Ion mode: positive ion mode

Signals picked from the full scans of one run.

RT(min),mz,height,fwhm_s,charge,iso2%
15.67,715.194,2.0e1,4,-,-
15.68,688.670,3.1e1,6,-,-
15.68,617.581,3.0e1,11,-,-
15.68,706.707,2.9e1,5,-,-
15.68,516.465,1.4e1,2,-,-
15.69,660.648,4.6e1,15,-,-
15.69,628.582,3.5e1,5,-,-
15.69,525.522,2.5e1,7,-,-
15.69,636.645,5.5e1,21,-,-
15.69,616.589,4.2e1,3,-,-
15.69,638.662,3.8e1,6,-,-
15.69,674.658,3.6e1,3,-,-
15.70,650.655,4.6e1,19,-,-
15.70,223.992,3.9e1,6,-,-
15.70,591.571,3.4e1,4,-,-
15.70,284.910,3.3e1,3,-,-
15.70,635.634,3.1e1,7,-,-
15.70,509.491,2.0e1,16,-,-
15.70,720.748,1.6e1,7,-,-
15.70,545.485,1.3e1,5,-,-
15.70,611.521,9.5e0,3,-,-
15.71,142.992,3.4e1,13,-,-
15.71,453.790,2.3e1,5,-,-
15.71,507.282,1.6e1,4,-,-
15.72,565.561,4.9e1,9,-,-
15.72,579.563,4.5e1,6,-,-
15.72,621.620,4.2e1,2,-,-
15.72,600.548,3.1e1,7,-,-
15.73,553.560,5.1e1,5,-,-
15.73,614.571,4.6e1,6,-,-
15.73,642.612,3.0e1,2,-,-
15.73,690.668,2.7e1,6,-,-
15.73,530.487,1.6e1,7,-,-
15.73,842.520,1.2e1,4,-,-
15.74,633.611,4.2e1,4,-,-
15.74,644.624,3.7e1,9,-,-
15.74,677.662,2.1e1,4,-,-
15.75,588.542,4.8e1,6,-,-
15.75,508.485,3.8e1,19,-,-
15.75,101.010,2.9e1,21,-,-
15.75,138.978,2.8e1,9,-,-
15.75,532.494,3.5e1,4,-,-
15.75,647.640,3.2e1,4,-,-
15.75,575.540,3.1e1,4,-,-
15.75,101.508,3.0e1,3,-,-
15.75,527.554,2.1e1,7,-,-
15.75,509.354,1.8e1,6,-,-
15.76,182.963,5.0e1,7,-,-
15.76,652.663,4.7e1,3,-,-
15.76,662.652,4.5e1,5,-,-
15.76,605.587,3.7e1,5,-,-
15.76,603.568,3.3e1,8,-,-
15.76,454.437,1.6e1,4,-,-
15.76,256.916,1.6e1,4,-,-
15.76,101.965,1.5e1,3,-,-
15.76,341.280,1.2e1,7,-,-
15.77,623.628,4.2e1,5,-,-
15.77,619.604,3.8e1,6,-,-
15.77,658.628,3.5e1,7,-,-
15.77,686.665,3.1e1,11,-,-
15.77,556.583,2.7e1,4,-,-
15.77,708.752,1.2e1,4,-,-
15.78,638.638,5.3e1,3,-,-
15.78,610.624,4.7e1,5,-,-
15.78,609.622,3.5e1,9,-,-
15.78,615.568,3.0e1,4,-,-
15.78,559.494,1.4e1,5,-,-
15.79,588.557,5.1e1,8,-,-
15.79,591.569,4.9e1,5,-,-
15.79,522.501,4.4e1,5,-,-
15.79,526.527,4.3e1,7,-,-
15.79,563.535,4.2e1,8,-,-
15.79,534.513,4.1e1,3,-,-
15.79,512.516,3.7e1,7,-,-
15.79,633.624,3.2e1,5,-,-
15.79,601.543,2.9e1,5,-,-
15.79,498.516,2.7e1,5,-,-
15.79,637.407,1.9e1,5,-,-
15.79,654.577,1.8e1,3,-,-
15.79,483.479,1.2e1,5,-,-
15.79,732.719,1.1e1,5,-,-
15.80,574.537,5.1e1,7,-,-
15.80,589.551,3.3e1,8,-,-
15.80,718.720,2.4e1,9,-,-
15.80,170.098,1.4e1,5,-,-
15.80,397.221,5.6e1,3,-,-
15.80,560.522,3.9e1,7,-,-
15.80,656.617,3.0e1,7,-,-
15.80,611.636,2.8e1,18,-,-
15.80,639.659,2.2e1,10,-,-
15.80,396.232,1.9e1,5,-,-
15.80,398.230,1.9e1,4,-,-
15.81,539.532,3.5e1,7,-,-
15.81,519.461,1.5e1,4,-,-
15.82,510.510,5.2e1,5,-,-
15.82,664.669,4.7e1,9,-,-
15.82,577.561,4.1e1,4,-,-
15.82,551.545,3.9e1,6,-,-
15.82,599.514,2.6e1,5,-,-
15.82,927.263,2.2e1,4,-,-
15.82,673.646,2.0e1,5,-,-
15.82,481.453,1.9e1,3,-,-
15.82,514.538,1.7e1,6,-,-
15.82,105.958,1.0e1,5,-,-
15.83,650.665,4.8e1,5,-,-
15.83,644.611,4.7e1,8,-,-
15.83,600.559,3.5e1,3,-,-
15.83,719.709,1.9e1,3,-,-
15.83,585.495,1.9e1,6,-,-
15.83,424.373,1.6e1,6,-,-
15.84,650.654,5.2e1,8,-,-
15.84,565.552,4.7e1,12,-,-
15.84,520.493,3.9e1,9,-,-
15.84,649.635,3.2e1,5,-,-
15.84,704.688,3.0e1,4,-,-
15.84,182.191,2.8e1,4,-,-
15.84,728.692,1.7e1,8,-,-
15.84,117.962,1.3e1,2,-,-
15.85,630.597,5.5e1,9,-,-
15.85,182.967,4.6e1,6,-,-
15.85,537.521,3.5e1,11,-,-
15.85,601.552,2.5e1,4,-,-
15.85,480.456,2.1e1,5,-,-
15.85,485.365,1.6e1,4,-,-
15.86,567.570,4.8e1,13,-,-
15.86,629.589,2.8e1,6,-,-
15.86,691.681,2.2e1,9,-,-
15.86,517.446,1.5e1,7,-,-
15.86,610.634,5.4e1,4,-,-
15.86,676.673,4.7e1,10,-,-
15.86,511.503,3.1e1,4,-,-
15.86,639.675,2.5e1,3,-,-
15.86,714.664,2.2e1,4,-,-
15.86,527.534,1.9e1,5,-,-
15.86,695.734,1.4e1,4,-,-
15.86,713.661,1.4e1,5,-,-
15.87,534.502,4.3e1,8,-,-
15.87,640.677,2.2e1,5,-,-
15.87,483.473,1.3e1,5,-,-
15.88,563.546,3.6e1,6,-,-
15.88,146.985,3.1e1,7,-,-
15.88,223.988,2.8e1,7,-,-
15.88,558.500,2.5e1,4,-,-
15.88,671.635,2.1e1,6,-,-
15.88,495.466,1.9e1,6,-,-
15.88,720.743,1.7e1,7,-,-
15.88,335.277,1.1e1,4,-,-
15.89,522.501,4.6e1,5,-,-
15.89,600.549,3.6e1,8,-,-
15.89,570.593,3.5e1,6,-,-
15.89,145.957,3.3e1,16,-,-
15.89,715.211,2.3e1,14,-,-
15.89,482.463,2.2e1,3,-,-
15.89,380.343,1.6e1,4,-,-
15.89,112.084,1.4e1,6,-,-
15.90,144.982,5.7e1,3,-,-
15.90,624.646,5.0e1,5,-,-
15.90,607.598,4.4e1,8,-,-
15.90,589.550,3.6e1,5,-,-
15.90,577.553,3.6e1,10,-,-
15.90,656.602,3.2e1,5,-,-
15.90,587.537,2.5e1,3,-,-
15.90,927.231,2.2e1,5,-,-
15.90,743.694,1.3e1,3,-,-
15.91,140.996,4.3e1,15,-,-
15.91,384.353,3.6e1,9,-,-
15.91,631.605,3.4e1,4,-,-
15.91,549.523,3.2e1,6,-,-
15.91,715.194,2.1e1,18,-,-
15.91,732.725,2.0e1,10,-,-
15.91,559.505,1.9e1,5,-,-
15.91,605.588,5.5e1,5,-,-
15.91,520.488,3.5e1,8,-,-
15.91,546.503,3.4e1,8,-,-
15.91,542.562,2.7e1,6,-,-
15.91,497.485,2.4e1,4,-,-
15.91,313.241,2.3e1,3,-,-
15.91,507.463,1.5e1,9,-,-
15.91,733.577,9.7e0,4,-,-
15.92,588.556,5.4e1,7,-,-
15.92,674.658,4.8e1,15,-,-
15.92,186.984,2.9e1,12,-,-
15.92,514.530,2.8e1,2,-,-
15.92,569.587,2.8e1,6,-,-
15.92,521.486,2.1e1,5,-,-
15.92,102.088,1.3e1,7,-,-
15.93,574.545,4.5e1,5,-,-
15.93,678.687,4.1e1,3,-,-
15.93,635.623,3.8e1,9,-,-
15.93,539.540,3.7e1,11,-,-
15.93,544.490,2.6e1,5,-,-
15.93,626.655,2.1e1,3,-,-
15.93,530.464,1.8e1,10,-,-
15.93,685.646,1.7e1,7,-,-
15.93,716.202,1.1e1,3,-,-
15.94,609.613,4.1e1,7,-,-
15.95,630.606,4.9e1,6,-,-
15.95,581.587,4.6e1,22,-,-
15.95,182.966,4.2e1,10,-,-
15.95,555.578,2.8e1,9,-,-
